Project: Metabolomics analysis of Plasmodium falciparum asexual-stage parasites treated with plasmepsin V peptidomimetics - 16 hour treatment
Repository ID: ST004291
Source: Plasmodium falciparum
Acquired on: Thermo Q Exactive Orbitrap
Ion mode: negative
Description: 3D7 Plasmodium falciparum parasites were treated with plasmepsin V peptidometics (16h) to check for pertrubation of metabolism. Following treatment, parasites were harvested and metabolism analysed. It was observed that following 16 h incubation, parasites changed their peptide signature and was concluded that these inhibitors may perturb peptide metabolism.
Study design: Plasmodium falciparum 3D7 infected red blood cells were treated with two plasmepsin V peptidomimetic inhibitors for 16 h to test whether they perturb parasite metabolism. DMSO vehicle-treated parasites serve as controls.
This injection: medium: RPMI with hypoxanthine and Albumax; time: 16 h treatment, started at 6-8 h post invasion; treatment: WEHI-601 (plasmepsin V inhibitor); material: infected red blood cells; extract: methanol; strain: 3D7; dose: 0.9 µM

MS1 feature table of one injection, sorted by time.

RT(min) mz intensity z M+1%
5.43 767.420 8.2e4 - -
5.43 758.776 7.3e4 - -
5.44 779.581 1.0e5 - -
5.44 163.964 9.2e4 - -
5.44 762.510 7.7e4 - -
5.46 185.112 6.6e4 - -
5.48 850.610 5.9e4 - -
5.49 199.170 1.0e5 - -
5.49 144.046 8.9e4 - -
5.49 557.843 5.9e4 - -
5.51 791.596 9.6e4 - -
5.51 765.524 8.8e4 - -
5.51 686.280 7.8e4 - -
5.51 404.761 6.9e4 - -
5.52 122.977 9.8e4 - -
5.52 663.807 8.2e4 - -
5.54 560.317 7.4e4 - -
5.57 736.800 6.7e4 - -
5.57 886.731 6.5e4 - -
5.59 823.589 7.6e4 - -
5.60 537.832 9.0e4 - -
5.60 826.732 7.0e4 - -
5.62 765.580 6.0e4 - -
5.62 514.328 5.9e4 - -
5.62 813.545 5.8e4 - -
5.62 850.526 5.4e4 - -
5.63 696.778 1.1e5 - -
5.63 228.969 9.4e4 - -
5.63 122.985 9.2e4 - -
5.63 452.333 6.0e4 - -
5.65 188.967 1.2e5 - -
5.65 122.958 1.1e5 - -
5.65 983.673 1.0e5 - -
5.65 100.997 7.1e4 - -
5.65 91.639 6.6e4 - -
5.65 325.904 6.1e4 - -
5.67 188.911 1.2e5 - -
5.67 122.952 9.4e4 - -
5.67 100.978 8.3e4 - -
5.67 206.917 5.2e4 - -
5.68 228.894 9.5e4 - -
5.68 610.826 8.8e4 - -
5.68 716.789 5.2e4 - -
5.70 116.934 1.3e5 - -
5.70 652.792 8.0e4 - -
5.70 758.774 6.4e4 - -
5.70 172.134 5.5e4 - -
5.71 719.766 6.6e4 - -
5.71 739.261 6.5e4 - -
5.71 294.938 6.2e4 - -
5.71 828.537 5.6e4 - -
5.73 188.973 1.4e5 - -
5.73 673.483 9.2e4 - -
5.73 780.760 5.8e4 - -
5.73 792.549 5.3e4 - -
5.75 568.833 2.0e5 - -
5.75 560.318 5.4e4 - -
5.76 236.105 5.7e4 - -
5.76 769.773 5.3e4 - -
5.78 513.329 8.6e4 - -
5.78 212.075 5.8e4 - -
5.79 188.962 9.3e4 - -
5.79 100.998 8.8e4 - -
5.79 282.940 7.7e4 - -
5.79 163.994 6.8e4 - -
5.81 813.738 6.6e4 - -
5.82 122.977 6.9e4 - -
5.82 122.960 6.0e4 - -
5.84 100.979 8.1e4 - -
5.86 242.948 2.3e5 - -
5.86 537.832 9.1e4 - -
5.87 354.053 6.1e4 - -
5.89 188.912 9.5e4 - -
5.89 228.895 6.2e4 - -
5.90 176.976 2.9e5 - -
5.90 154.994 1.1e5 - -
5.90 303.909 1.0e5 - -
5.90 747.790 8.1e4 - -
5.90 705.799 7.2e4 - -
5.92 767.418 8.9e4 - -
5.92 833.744 7.5e4 - -
5.92 792.247 5.9e4 - -
5.94 932.585 5.9e4 - -
5.95 473.860 1.3e5 - -
5.95 789.405 8.1e4 - -
5.97 198.984 1.0e5 - -
5.97 136.983 9.4e4 - -
5.97 716.790 8.8e4 - -
5.97 560.316 6.5e4 - -
5.98 420.877 8.1e4 - -
5.98 746.564 5.3e4 - -
6.00 172.134 1.3e5 - -
6.00 732.096 9.0e4 - -
6.00 674.799 8.2e4 - -
6.00 122.958 7.5e4 - -
6.00 872.663 7.5e4 - -
6.02 353.049 2.8e5 - -
6.02 683.441 1.5e5 - -
6.02 897.707 1.3e5 - -
6.02 780.589 9.6e4 - -
6.02 701.522 8.1e4 - -
6.03 122.977 9.4e4 - -
6.03 792.550 7.2e4 - -
6.05 895.654 7.7e4 - -
6.05 100.993 6.2e4 - -
6.05 170.997 6.2e4 - -
6.06 908.710 2.3e5 - -
6.06 348.888 1.7e5 - -
6.06 188.916 8.2e4 - -
6.06 859.658 5.7e4 - -
6.08 838.561 8.1e4 - -
6.08 122.982 6.7e4 - -
6.08 906.737 5.2e4 - -
6.09 138.056 3.5e5 1 6
6.09 957.657 1.5e5 - -
6.09 832.513 1.1e5 1 51
6.09 864.734 9.0e4 - -
6.09 495.841 8.7e4 - -
6.09 719.264 7.4e4 - -
6.09 828.538 5.8e4 - -
6.11 144.046 9.8e4 - -
6.11 129.017 8.6e4 - -
6.11 150.998 5.4e4 - -
6.11 122.975 5.4e4 - -
6.13 795.563 8.1e4 - -
6.14 847.660 2.9e5 1 46
6.14 745.560 1.7e5 - -
6.14 158.991 1.6e5 - -
6.14 780.760 7.5e4 - -
6.14 838.061 6.9e4 - -
6.14 652.816 6.8e4 - -
6.14 91.639 6.4e4 - -
6.16 114.936 2.0e5 - -
6.16 728.560 1.5e5 1 50
6.16 277.145 6.9e4 - -
6.17 767.418 1.0e5 - -
6.19 950.692 9.3e4 - -
6.21 789.551 1.1e5 - -
6.21 959.670 1.1e5 - -
6.21 643.798 8.0e4 - -
6.21 726.586 7.0e4 - -
6.21 193.123 5.5e4 - -
6.22 228.908 1.2e5 - -
6.22 122.958 9.8e4 - -
6.22 663.807 9.6e4 - -
6.24 802.744 1.9e5 - -
6.24 1098.656 1.3e5 - -
6.24 791.596 9.1e4 - -
6.24 795.564 7.5e4 - -
6.25 85.027 1.1e5 - -
6.25 887.689 9.7e4 - -
6.25 647.619 6.6e4 2 108
6.25 822.755 6.2e4 - -
6.25 842.764 5.3e4 - -
6.27 273.925 7.4e4 - -
6.27 772.247 6.1e4 - -
6.27 746.564 5.2e4 - -
6.29 790.551 5.4e4 - -
6.30 431.869 1.8e5 - -
6.30 621.816 1.2e5 - -
6.30 979.638 6.5e4 - -
6.30 91.639 6.3e4 - -
6.30 855.729 6.2e4 - -
6.32 791.743 2.5e5 - -
6.32 758.776 7.7e4 - -
6.32 833.746 7.0e4 - -
6.32 1003.670 6.9e4 - -
6.32 1142.614 6.8e4 - -
6.32 100.993 6.5e4 - -
6.32 97.077 5.5e4 - -
6.33 792.247 7.4e4 - -
6.33 188.907 6.5e4 - -
6.33 736.799 5.8e4 - -
6.33 100.973 5.6e4 - -
6.33 811.763 5.2e4 - -
6.35 123.902 9.4e4 - -
6.35 557.842 6.7e4 - -
6.35 888.693 6.3e4 - -
6.37 325.904 9.7e4 - -
6.37 633.299 6.0e4 - -
6.37 188.974 5.6e4 - -
6.37 726.587 5.6e4 - -
6.37 674.486 5.2e4 - -
6.38 114.936 2.2e5 - -
6.38 789.407 9.5e4 - -
6.38 100.979 7.9e4 - -
6.38 801.508 6.7e4 - -
6.38 238.109 6.2e4 - -
6.40 861.673 1.1e5 - -
6.40 504.860 5.5e4 - -
6.40 702.517 5.3e4 - -
6.42 901.704 8.8e4 1 65
6.43 764.575 1.7e5 - -
6.45 673.484 9.9e4 - -
6.45 515.850 9.7e4 - -
6.45 808.513 6.9e4 - -
6.45 860.049 6.5e4 - -
6.46 404.761 5.4e4 - -
6.46 895.369 5.2e4 - -
6.48 897.715 1.6e5 - -
6.48 580.315 7.8e4 - -
6.48 122.983 6.2e4 - -
6.48 100.997 5.7e4 - -
6.48 655.290 5.6e4 - -
6.50 537.833 1.1e5 - -
6.50 610.825 8.9e4 - -
6.50 100.993 5.4e4 - -
6.50 961.686 5.2e4 - -
6.51 876.692 3.3e5 1 73
6.51 825.731 1.8e5 - -
6.51 837.552 6.8e4 - -
6.51 931.194 6.2e4 - -
6.51 792.245 5.3e4 - -
6.53 601.806 1.5e5 - -
6.54 754.085 1.1e5 - -
6.54 889.703 7.8e4 - -
6.54 727.781 5.8e4 - -
6.54 813.549 5.6e4 - -
6.56 826.731 9.2e4 - -
6.56 864.724 7.1e4 - -
6.56 769.772 6.7e4 - -
6.56 547.828 5.5e4 - -
6.58 958.661 8.1e4 - -
6.58 765.576 6.7e4 - -
6.58 813.738 6.5e4 - -
6.59 791.596 9.0e4 - -
6.59 495.841 8.1e4 - -
6.59 652.815 7.8e4 - -
6.59 122.958 7.5e4 - -
6.59 838.062 6.1e4 - -
6.59 844.574 6.0e4 - -
6.59 785.547 5.6e4 - -
6.61 188.911 8.1e4 - -
6.61 188.954 7.7e4 - -
6.61 122.977 7.2e4 - -
6.61 129.017 6.9e4 - -
6.61 228.894 6.5e4 - -
6.61 760.517 6.2e4 - -
6.62 557.843 9.6e4 - -
6.62 707.772 9.6e4 - -
6.62 236.105 6.4e4 - -
6.64 130.087 5.9e4 - -
6.64 661.452 5.5e4 - -
6.66 248.582 8.3e4 - -
6.66 822.754 5.3e4 - -
6.67 719.765 7.1e4 - -
6.67 873.382 6.8e4 - -
6.67 599.834 6.3e4 - -
6.69 705.801 7.3e4 - -
6.69 548.825 5.3e4 - -
6.71 122.958 7.2e4 - -
6.71 741.528 5.5e4 - -
6.72 473.860 1.1e5 - -
6.72 188.907 7.7e4 - -
6.72 862.678 6.9e4 - -
6.72 228.888 5.7e4 - -
6.72 219.175 5.4e4 - -
6.74 970.689 1.1e5 - -
6.74 652.792 7.5e4 - -
6.75 91.639 6.9e4 - -
6.75 188.968 6.9e4 - -
6.75 758.775 6.5e4 - -
6.75 723.504 5.7e4 - -
6.77 760.754 1.0e5 - -
6.79 401.370 2.1e5 - -
6.82 389.877 2.7e5 - -
6.82 748.531 7.8e4 - -
6.82 767.418 7.8e4 - -
6.82 560.317 6.0e4 - -
6.84 722.515 5.8e4 - -
6.85 674.798 9.3e4 - -
6.87 654.789 2.0e5 - -
6.87 666.282 9.4e4 - -
6.88 96.988 2.2e5 - -
6.88 764.577 1.7e5 - -
6.88 966.015 5.5e4 - -
6.88 290.029 5.3e4 - -
6.90 861.673 8.1e4 - -
6.90 221.155 7.8e4 - -
6.90 699.499 6.6e4 - -
6.90 185.112 5.6e4 - -
6.90 122.984 5.5e4 - -
6.92 188.972 7.0e4 - -
6.92 91.639 5.9e4 - -
6.92 739.262 5.8e4 - -
6.95 226.164 7.1e4 - -
6.95 886.729 7.1e4 - -
6.97 844.728 1.8e5 - -
6.97 950.693 1.1e5 - -
6.97 754.085 1.0e5 - -
6.97 855.729 8.4e4 - -
6.97 758.777 7.9e4 - -
6.97 100.979 5.5e4 - -
6.98 738.760 3.0e5 1 9
6.98 643.797 1.1e5 - -
6.98 736.799 1.0e5 - -
6.98 760.755 1.0e5 - -
6.98 873.385 8.1e4 - -
6.98 792.244 5.9e4 - -
7.00 685.779 3.3e5 1 16
7.00 864.725 6.6e4 - -
7.00 557.843 6.5e4 - -
7.00 752.558 5.8e4 - -
7.01 1014.675 2.6e5 - -
7.01 453.850 1.9e5 - -
7.01 694.807 8.9e4 - -
7.01 100.973 5.3e4 - -
7.03 771.745 3.0e5 - -
7.03 983.674 1.4e5 - -
7.03 749.764 9.2e4 - -
7.03 825.230 7.2e4 - -
7.03 420.877 6.0e4 - -
7.03 168.067 6.0e4 - -
7.03 599.834 5.9e4 - -
7.05 1036.656 2.5e5 - -
7.05 613.300 8.2e4 - -
7.05 719.766 8.0e4 - -
7.05 716.790 7.7e4 - -
7.05 91.639 6.3e4 - -
7.05 233.155 5.2e4 - -
7.06 663.807 8.1e4 - -
7.06 325.904 6.5e4 - -
7.06 866.720 6.1e4 - -
7.08 732.095 1.1e5 - -
7.08 495.842 7.4e4 - -
7.10 632.795 3.0e5 - -
7.10 526.832 2.1e5 - -
7.10 696.778 1.3e5 - -
7.10 838.061 7.2e4 - -
7.10 833.743 6.8e4 - -
7.10 772.246 6.5e4 - -
7.10 666.782 6.1e4 - -
7.10 960.675 5.4e4 - -
7.11 897.713 1.6e5 - -
7.11 789.406 9.5e4 - -
7.11 701.516 7.0e4 - -
7.13 633.299 6.5e4 - -
7.13 641.826 5.2e4 - -
7.14 188.968 7.9e4 - -
7.14 849.607 7.5e4 - -
7.14 580.315 6.9e4 2 65
7.14 855.730 6.6e4 - -
7.14 100.979 6.3e4 - -
7.14 228.970 6.3e4 - -
7.14 122.958 6.0e4 - -
7.14 100.997 5.9e4 - -
7.16 560.317 6.5e4 - -
7.18 758.770 5.9e4 - -
7.19 774.546 5.8e4 - -
7.21 236.105 1.1e5 - -
7.23 719.265 7.7e4 2 117
7.23 686.282 6.2e4 - -
7.24 188.908 7.0e4 - -
7.26 495.840 6.9e4 - -
7.28 199.007 1.2e5 - -
7.29 404.761 8.0e4 - -
7.31 220.147 8.6e4 - -
7.31 133.066 6.5e4 - -
7.32 108.996 6.1e4 - -
7.34 297.153 1.1e5 - -
7.34 312.172 7.3e4 - -
7.34 122.977 5.2e4 - -
7.36 382.207 5.6e4 - -
7.37 188.925 5.8e4 - -
7.39 309.171 7.8e4 - -
7.39 723.502 5.8e4 - -
7.41 339.200 1.4e5 - -
7.41 169.098 8.6e4 - -
7.42 135.971 5.8e4 - -
7.44 171.139 1.4e5 - -
7.44 221.155 1.3e5 - -
7.44 162.903 1.3e5 - -
7.44 199.171 1.1e5 - -
7.44 861.677 8.7e4 1 47
7.44 164.900 7.5e4 - -
7.44 735.531 6.8e4 - -
7.44 726.583 5.4e4 - -
7.44 265.148 5.2e4 - -
7.46 311.169 3.5e5 - -
7.46 144.111 1.6e5 - -
7.46 213.186 8.2e4 - -
7.46 791.596 7.4e4 - -
7.46 281.140 6.7e4 - -
7.46 326.188 6.2e4 - -
7.46 233.155 6.2e4 - -
7.47 178.051 2.4e5 - -
7.47 122.000 1.6e5 - -
7.47 182.989 7.2e4 - -
7.47 212.075 6.7e4 - -
7.47 134.061 6.6e4 - -
7.49 848.676 1.0e5 - -
7.49 386.182 8.5e4 - -
7.50 277.145 1.8e5 - -
7.50 652.789 1.1e5 - -
7.50 235.170 1.1e5 - -
7.50 138.020 5.7e4 - -
7.52 325.185 2.9e5 - -
7.52 764.573 2.3e5 - -
7.52 129.092 9.4e4 - -
7.52 185.155 5.8e4 - -
